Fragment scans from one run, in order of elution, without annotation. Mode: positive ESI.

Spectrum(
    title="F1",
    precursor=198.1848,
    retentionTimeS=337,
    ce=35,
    peakList=[(67.0708, 4), (69.0648, 19), (71.0658, 5), (72.0792, 9), (79.0231, 8), (81.0288, 19), (82.9819, 38), (83.9802, 3), (86.0634, 5), (93.0744, 20), (95.0612, 19), (97.0794, 39), (100.0203, 14), (107.0799, 21), (111.1111, 11), (114.0409, 10), (121.1121, 22), (123.0884, 3), (124.1149, 4), (125.0979, 7), (128.0978, 13), (135.1300, 4), (139.1264, 7), (142.0363, 4), (156.9358, 100), (163.1912, 6), (170.0096, 3), (180.0893, 25)]
)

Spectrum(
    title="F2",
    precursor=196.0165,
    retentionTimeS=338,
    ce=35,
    peakList=[(89.0100, 8), (133.0422, 3), (133.9655, 4), (138.0681, 49), (139.0854, 9), (151.1300, 4), (152.0712, 4), (154.8846, 100), (168.0410, 3), (173.0765, 3), (177.1238, 3), (178.0426, 6)]
)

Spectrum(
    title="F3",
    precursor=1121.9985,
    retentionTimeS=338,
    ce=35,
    peakList=[(454.9861, 4), (574.0107, 4), (654.8485, 2), (664.2448, 3), (667.1539, 3), (678.2111, 5), (738.2228, 3), (766.0557, 3), (766.9184, 3), (777.9851, 31), (779.1761, 10), (789.7438, 3), (790.9446, 4), (870.2496, 7), (878.0570, 27), (879.1884, 5), (890.0990, 36), (891.0553, 5), (958.1239, 7), (969.6663, 3), (990.1267, 100), (991.2018, 14), (1059.5675, 3), (1104.7047, 2)]
)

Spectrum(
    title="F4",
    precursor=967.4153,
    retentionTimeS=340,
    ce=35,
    peakList=[(370.8729, 28), (431.3183, 55), (721.6564, 48), (803.8745, 10), (840.4270, 8), (887.7771, 27), (921.3405, 9), (924.0267, 40), (926.0568, 34), (932.3539, 38), (948.7370, 100), (949.4277, 82)]
)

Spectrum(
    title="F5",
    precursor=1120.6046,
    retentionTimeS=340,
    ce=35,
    peakList=[(878.1914, 26), (990.1418, 52), (997.7969, 39), (1059.6313, 100), (1076.0516, 94), (1093.3551, 17)]
)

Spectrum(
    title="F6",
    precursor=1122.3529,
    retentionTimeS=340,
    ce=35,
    peakList=[(349.9703, 2), (566.0715, 3), (654.7402, 2), (666.4747, 5), (766.2747, 5), (778.1292, 21), (779.0038, 5), (790.2397, 3), (878.0129, 24), (879.0626, 6), (890.1680, 30), (891.0817, 8), (990.2517, 100), (991.1792, 24), (1099.6947, 2)]
)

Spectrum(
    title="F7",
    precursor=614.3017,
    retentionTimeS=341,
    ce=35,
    peakList=[(228.0682, 7), (286.1782, 33), (397.4711, 11), (405.0349, 36), (418.8005, 30), (442.8816, 9), (468.6894, 15), (508.8779, 5), (521.0508, 9), (535.7678, 18), (540.9437, 49), (567.9883, 82), (570.3227, 44), (577.8345, 20), (585.7145, 29), (590.5673, 17), (593.0190, 35), (595.8729, 100), (596.9817, 30), (599.9481, 39), (604.3380, 52)]
)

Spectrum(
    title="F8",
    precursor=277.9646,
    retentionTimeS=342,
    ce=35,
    peakList=[(130.1318, 2), (131.0896, 2), (167.1426, 2), (206.0736, 2), (231.1894, 7), (231.9407, 10), (233.8186, 8), (235.1657, 75), (236.8647, 100), (249.9279, 5), (254.2491, 3), (259.2420, 14), (260.0133, 28)]
)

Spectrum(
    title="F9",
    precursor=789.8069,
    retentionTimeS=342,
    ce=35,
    peakList=[(631.9230, 18), (678.6230, 5), (683.2143, 9), (714.6802, 8), (726.0709, 16), (763.4172, 24), (764.2010, 17), (772.2119, 100), (773.0451, 14), (776.9377, 18), (788.1614, 8)]
)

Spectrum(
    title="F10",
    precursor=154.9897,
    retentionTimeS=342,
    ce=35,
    peakList=[(113.8577, 100)]
)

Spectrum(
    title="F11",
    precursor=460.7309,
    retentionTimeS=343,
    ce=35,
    peakList=[(277.0286, 2), (282.3290, 2), (283.3282, 6), (370.7485, 3), (389.3996, 2), (391.8845, 2), (414.3598, 4), (415.0983, 5), (418.0159, 4), (419.2152, 100), (419.8798, 8), (424.9302, 4), (436.2837, 5), (440.8255, 3), (442.3284, 8), (443.1542, 17), (449.8764, 3)]
)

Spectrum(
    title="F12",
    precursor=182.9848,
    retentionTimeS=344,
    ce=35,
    peakList=[(141.9453, 100)]
)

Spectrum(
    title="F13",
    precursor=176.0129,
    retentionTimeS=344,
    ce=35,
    peakList=[(120.1006, 2), (129.9916, 28), (131.9768, 2), (135.0623, 18), (137.0556, 2), (148.0012, 19), (152.9555, 4), (157.8860, 100), (158.9818, 5)]
)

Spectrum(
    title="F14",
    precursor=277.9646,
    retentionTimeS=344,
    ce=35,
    peakList=[(147.0679, 2), (177.1519, 5), (191.0241, 2), (192.9577, 3), (195.2519, 2), (203.2552, 3), (217.0875, 6), (219.1027, 5), (231.0839, 14), (231.8429, 14), (233.0321, 3), (235.2099, 100), (237.0421, 79), (244.9008, 2), (246.0855, 3), (250.0234, 12), (254.9423, 6), (259.9179, 34), (268.9420, 8)]
)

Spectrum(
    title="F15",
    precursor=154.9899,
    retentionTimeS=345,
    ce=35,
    peakList=[(113.8425, 100)]
)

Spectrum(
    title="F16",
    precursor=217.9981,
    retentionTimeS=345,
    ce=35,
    peakList=[(147.1524, 2), (161.0554, 4), (171.9974, 17), (173.9985, 10), (174.9930, 4), (176.9435, 95), (194.7756, 8), (199.8631, 100)]
)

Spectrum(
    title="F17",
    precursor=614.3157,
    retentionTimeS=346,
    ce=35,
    peakList=[(307.8444, 31), (373.1105, 29), (374.8999, 7), (461.4969, 15), (509.9363, 27), (523.9034, 18), (528.5850, 6), (530.5867, 7), (540.9794, 72), (542.5385, 14), (567.8188, 61), (569.0314, 49), (572.9478, 13), (578.1154, 24), (587.7264, 51), (593.1491, 26), (594.1174, 6), (594.8411, 27), (595.7267, 100), (596.5671, 31), (597.1788, 33), (600.1981, 52), (607.2692, 20)]
)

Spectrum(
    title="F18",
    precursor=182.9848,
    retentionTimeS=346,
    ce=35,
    peakList=[(141.9786, 100)]
)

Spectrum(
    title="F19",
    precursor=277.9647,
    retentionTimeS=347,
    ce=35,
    peakList=[(104.9983, 3), (175.0203, 3), (193.1864, 3), (206.1233, 3), (218.0915, 3), (231.2912, 8), (231.9783, 3), (233.1135, 2), (235.1568, 100), (237.0486, 75), (249.9367, 4), (250.9805, 2), (254.7845, 6), (257.0419, 5), (259.2515, 12), (260.0237, 13), (262.8509, 4)]
)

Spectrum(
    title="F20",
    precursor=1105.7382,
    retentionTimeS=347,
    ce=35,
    peakList=[(1059.1577, 39), (1062.4377, 76), (1077.2930, 87), (1077.9351, 100), (1087.5303, 64)]
)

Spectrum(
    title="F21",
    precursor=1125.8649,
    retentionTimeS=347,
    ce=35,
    peakList=[(779.3437, 100), (1054.6010, 80)]
)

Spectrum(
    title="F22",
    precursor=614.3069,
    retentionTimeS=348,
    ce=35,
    peakList=[(221.0894, 9), (297.9159, 25), (463.0873, 28), (476.0186, 6), (479.0308, 6), (516.6547, 35), (532.9794, 41), (540.5575, 15), (552.2288, 28), (554.6656, 31), (556.2202, 46), (569.1251, 20), (570.1495, 24), (572.5878, 18), (577.3104, 9), (585.7293, 37), (587.3272, 11), (588.5198, 12), (590.2565, 10), (592.5872, 11), (594.0810, 6), (596.2094, 100), (597.0477, 9), (598.5438, 8), (599.8913, 7)]
)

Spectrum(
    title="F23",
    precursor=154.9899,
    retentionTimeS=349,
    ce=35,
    peakList=[(113.8729, 100)]
)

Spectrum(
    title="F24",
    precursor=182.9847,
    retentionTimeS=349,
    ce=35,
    peakList=[(141.9532, 100)]
)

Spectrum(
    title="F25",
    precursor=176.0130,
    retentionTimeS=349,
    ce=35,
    peakList=[(117.0363, 3), (130.0055, 32), (132.0971, 3), (133.0695, 5), (134.9773, 42), (136.8949, 3), (145.8781, 3), (148.0157, 37), (157.9756, 100)]
)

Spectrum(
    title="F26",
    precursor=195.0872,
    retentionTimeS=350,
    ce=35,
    peakList=[(89.0076, 25), (110.0588, 5), (133.0361, 29), (137.9882, 100), (150.9931, 11), (153.0481, 3), (153.9367, 9), (177.0590, 21)]
)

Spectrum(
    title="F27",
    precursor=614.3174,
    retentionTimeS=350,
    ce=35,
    peakList=[(175.0537, 12), (347.1133, 54), (358.9208, 34), (441.8742, 58), (460.2914, 32), (534.9084, 23), (558.6462, 53), (570.4823, 16), (572.2430, 53), (573.1398, 62), (585.3337, 55), (588.8215, 45), (595.8199, 100), (597.0017, 15), (597.7658, 51), (599.1381, 29), (605.4905, 85)]
)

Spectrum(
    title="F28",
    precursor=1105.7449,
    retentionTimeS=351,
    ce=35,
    peakList=[(925.2760, 83), (1059.9048, 100), (1067.0327, 54), (1087.8606, 40)]
)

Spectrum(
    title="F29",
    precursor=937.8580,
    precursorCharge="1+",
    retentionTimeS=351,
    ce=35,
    peakList=[(417.3447, 100), (869.9005, 29), (907.4486, 30)]
)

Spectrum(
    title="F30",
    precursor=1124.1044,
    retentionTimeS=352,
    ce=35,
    peakList=[(792.3461, 100), (880.1339, 95), (892.5106, 80), (991.0654, 31), (1044.6632, 30), (1046.7710, 24), (1097.5229, 33), (1106.3984, 27)]
)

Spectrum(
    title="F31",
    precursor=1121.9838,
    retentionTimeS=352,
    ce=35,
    peakList=[(449.1955, 4), (504.2798, 4), (678.1778, 4), (758.4055, 3), (766.1983, 9), (778.4304, 4), (779.7830, 3), (789.9259, 3), (858.3291, 5), (870.0035, 2), (878.0602, 27), (879.2589, 3), (888.4579, 3), (889.9489, 20), (891.1008, 18), (970.1376, 7), (971.0710, 3), (990.1750, 100), (991.2220, 7), (1008.4236, 6), (1075.6924, 3)]
)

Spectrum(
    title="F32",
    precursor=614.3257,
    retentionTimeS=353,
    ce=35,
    peakList=[(177.8130, 9), (347.0988, 10), (357.3019, 18), (361.3448, 8), (375.3224, 21), (431.4529, 24), (467.7754, 43), (525.6396, 12), (541.8123, 14), (555.8774, 12), (557.1129, 6), (565.7694, 23), (568.3688, 17), (569.4902, 19), (570.6309, 26), (572.8658, 50), (581.5905, 57), (586.7820, 100), (588.8169, 55), (593.8132, 91), (595.2779, 47), (595.9059, 28), (597.0888, 8), (605.4333, 8), (611.5779, 27)]
)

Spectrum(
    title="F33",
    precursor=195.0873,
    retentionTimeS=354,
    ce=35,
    peakList=[(89.0034, 29), (107.0074, 4), (109.9508, 4), (132.9391, 22), (138.0552, 100), (151.1013, 14), (154.0079, 7), (163.0602, 3), (167.0779, 2), (177.0854, 24)]
)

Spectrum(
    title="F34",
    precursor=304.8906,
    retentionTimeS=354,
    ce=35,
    peakList=[(151.0319, 4), (244.9524, 3), (246.1489, 4), (247.8431, 3), (258.8789, 64), (262.9809, 30), (263.9557, 100), (276.9568, 18), (281.1626, 11), (281.8159, 9), (284.1902, 4), (286.3353, 8), (287.2196, 8)]
)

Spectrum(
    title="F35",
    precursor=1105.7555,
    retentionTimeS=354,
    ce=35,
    peakList=[(934.8907, 14), (973.9841, 46), (1017.3259, 23), (1031.3391, 100), (1055.3752, 89), (1059.4451, 98), (1060.2577, 85), (1072.4419, 16)]
)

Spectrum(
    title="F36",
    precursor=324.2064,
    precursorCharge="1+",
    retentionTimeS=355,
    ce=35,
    peakList=[(212.1336, 3), (268.1573, 100)]
)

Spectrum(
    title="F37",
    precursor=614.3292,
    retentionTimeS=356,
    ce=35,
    peakList=[(296.8918, 8), (309.0141, 15), (342.2902, 44), (435.9921, 27), (470.1763, 12), (481.9958, 32), (499.8685, 50), (510.5025, 19), (516.7383, 6), (534.0723, 33), (541.9588, 15), (567.8433, 100), (570.2458, 45), (573.7545, 18), (583.0659, 38), (587.1729, 50), (587.9560, 7), (595.7972, 78), (596.5402, 44), (597.3259, 18), (604.0131, 27)]
)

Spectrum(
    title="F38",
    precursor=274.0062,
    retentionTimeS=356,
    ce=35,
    peakList=[(111.0188, 2), (147.1551, 9), (159.2022, 7), (161.0302, 23), (163.1612, 16), (171.9838, 3), (203.0965, 11), (218.0908, 6), (230.1226, 5), (231.2457, 6), (232.9200, 100), (237.2509, 19), (243.9817, 17), (251.0203, 19), (255.3093, 20), (256.0945, 86), (257.1928, 2), (262.8385, 2), (264.8137, 37)]
)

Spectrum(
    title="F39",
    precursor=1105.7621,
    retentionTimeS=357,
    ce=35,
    peakList=[(1060.9792, 41), (1077.3300, 100), (1087.8783, 49)]
)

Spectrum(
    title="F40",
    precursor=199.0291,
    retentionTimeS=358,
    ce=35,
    peakList=[(66.9666, 4), (69.0372, 7), (71.0389, 2), (71.9879, 4), (79.0157, 4), (81.0102, 10), (83.0681, 16), (86.0812, 3), (93.0685, 7), (94.8858, 10), (96.9418, 15), (97.9688, 3), (100.0616, 5), (106.9876, 11), (109.1506, 2), (110.9847, 12), (114.0486, 5), (120.9980, 10), (125.0826, 3), (128.1337, 5), (135.1223, 2), (156.1614, 2), (157.9326, 100), (163.1531, 4), (171.1025, 3), (181.1681, 5)]
)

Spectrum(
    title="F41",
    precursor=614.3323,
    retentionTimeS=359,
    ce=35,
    peakList=[(367.1855, 13), (489.7060, 21), (510.6540, 58), (524.4847, 11), (529.1391, 17), (542.9896, 27), (567.9888, 40), (570.8340, 19), (572.8231, 9), (575.9432, 27), (586.1495, 11), (587.6949, 7), (588.9990, 23), (591.3896, 33), (595.7565, 55), (596.4923, 7), (604.8904, 100)]
)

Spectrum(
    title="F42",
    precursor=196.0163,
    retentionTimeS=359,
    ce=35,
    peakList=[(88.9945, 5), (132.9861, 5), (134.0444, 2), (137.9810, 51), (139.0999, 8), (150.8788, 7), (151.8726, 7), (154.9131, 100), (168.1853, 2), (172.9137, 7), (178.0121, 8)]
)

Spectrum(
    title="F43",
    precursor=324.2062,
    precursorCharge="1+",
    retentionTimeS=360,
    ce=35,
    peakList=[(212.1274, 3), (268.1768, 100)]
)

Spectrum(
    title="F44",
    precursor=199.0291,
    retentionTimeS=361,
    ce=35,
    peakList=[(68.9637, 7), (71.0312, 2), (72.0782, 5), (78.9385, 3), (80.9861, 8), (83.0011, 16), (85.9755, 4), (92.8986, 6), (95.0449, 8), (96.1051, 3), (97.0273, 15), (100.1332, 6), (106.9104, 9), (111.0407, 8), (114.0999, 3), (121.0312, 9), (125.1016, 5), (128.1188, 4), (135.1184, 4), (157.8867, 100), (163.1156, 2), (170.9608, 2), (180.1866, 3), (181.0685, 5)]
)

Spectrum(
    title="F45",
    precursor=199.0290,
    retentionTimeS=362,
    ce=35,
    peakList=[(67.0508, 4), (68.9782, 7), (79.0669, 3), (80.9964, 9), (83.0797, 15), (83.8969, 2), (86.0650, 5), (92.9682, 9), (94.9078, 8), (97.0450, 15), (100.0779, 7), (107.0686, 10), (109.0980, 3), (111.0888, 11), (113.9225, 7), (121.0726, 11), (125.0102, 5), (128.1669, 4), (142.0825, 2), (156.1156, 2), (157.8945, 100), (163.1932, 4), (180.1333, 3), (181.0946, 4)]
)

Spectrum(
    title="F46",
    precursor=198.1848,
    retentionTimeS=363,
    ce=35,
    peakList=[(67.0189, 9), (69.0147, 22), (70.9570, 6), (72.0565, 9), (79.0422, 9), (81.0055, 20), (83.0944, 36), (86.1072, 12), (93.0309, 14), (95.0188, 19), (97.0179, 41), (98.0421, 3), (100.0033, 10), (107.0399, 22), (108.9845, 6), (111.0216, 18), (114.1029, 15), (121.0689, 19), (122.9941, 4), (124.0530, 4), (125.1442, 11), (128.0746, 13), (134.9502, 7), (139.1543, 3), (156.0986, 7), (156.9531, 100), (163.1008, 6), (180.0894, 29)]
)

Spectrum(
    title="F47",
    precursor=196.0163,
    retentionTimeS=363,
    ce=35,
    peakList=[(89.0094, 5), (132.9479, 6), (137.9913, 53), (139.0781, 8), (152.0177, 5), (154.9143, 100), (172.8765, 2), (177.0864, 5), (177.9722, 8)]
)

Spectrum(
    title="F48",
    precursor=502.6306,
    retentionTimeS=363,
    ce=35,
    peakList=[(302.2218, 28), (329.3383, 10), (341.3151, 36), (352.7692, 32), (356.1725, 13), (393.8727, 13), (415.0957, 13), (419.5099, 17), (428.4574, 17), (440.4304, 10), (443.4384, 20), (457.6902, 26), (461.1452, 50), (474.9132, 55), (476.7326, 16), (484.4549, 99), (485.3665, 100), (490.4966, 41), (493.1975, 14), (496.9164, 64)]
)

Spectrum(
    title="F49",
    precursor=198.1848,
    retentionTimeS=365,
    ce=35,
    peakList=[(66.9993, 8), (69.0281, 28), (72.0183, 8), (78.9903, 14), (80.9317, 27), (83.0191, 47), (85.1191, 6), (86.0479, 10), (88.0627, 2), (93.0395, 25), (94.9873, 23), (97.0207, 50), (100.0220, 18), (107.0106, 27), (111.0373, 17), (114.1148, 16), (121.1065, 24), (123.0164, 3), (125.0938, 12), (128.0022, 13), (135.0237, 6), (139.0731, 4), (142.1450, 3), (154.0313, 3), (156.8462, 100), (163.0995, 8), (179.9977, 31), (181.0881, 4)]
)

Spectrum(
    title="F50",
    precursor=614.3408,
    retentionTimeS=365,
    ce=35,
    peakList=[(311.2291, 6), (369.3366, 9), (403.2747, 10), (435.9487, 26), (452.1119, 6), (476.0690, 15), (523.9562, 18), (533.9050, 20), (535.9095, 14), (541.7144, 35), (567.8132, 35), (568.7072, 31), (569.8807, 17), (588.8423, 6), (593.1326, 38), (595.8304, 66), (596.9074, 43), (599.0979, 10), (599.9217, 16), (602.0405, 24), (603.8009, 6), (604.7298, 100), (606.2558, 82)]
)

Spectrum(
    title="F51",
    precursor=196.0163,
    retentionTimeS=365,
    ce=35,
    peakList=[(89.0804, 3), (134.1217, 3), (138.0096, 62), (139.0705, 9), (151.9245, 7), (154.9449, 100), (168.0773, 4), (177.8583, 8)]
)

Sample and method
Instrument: LTQ-FT (Thermo Fisher Scientific)
Run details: a blank or control run
Data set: LC-MS analysis of parsley
Accession: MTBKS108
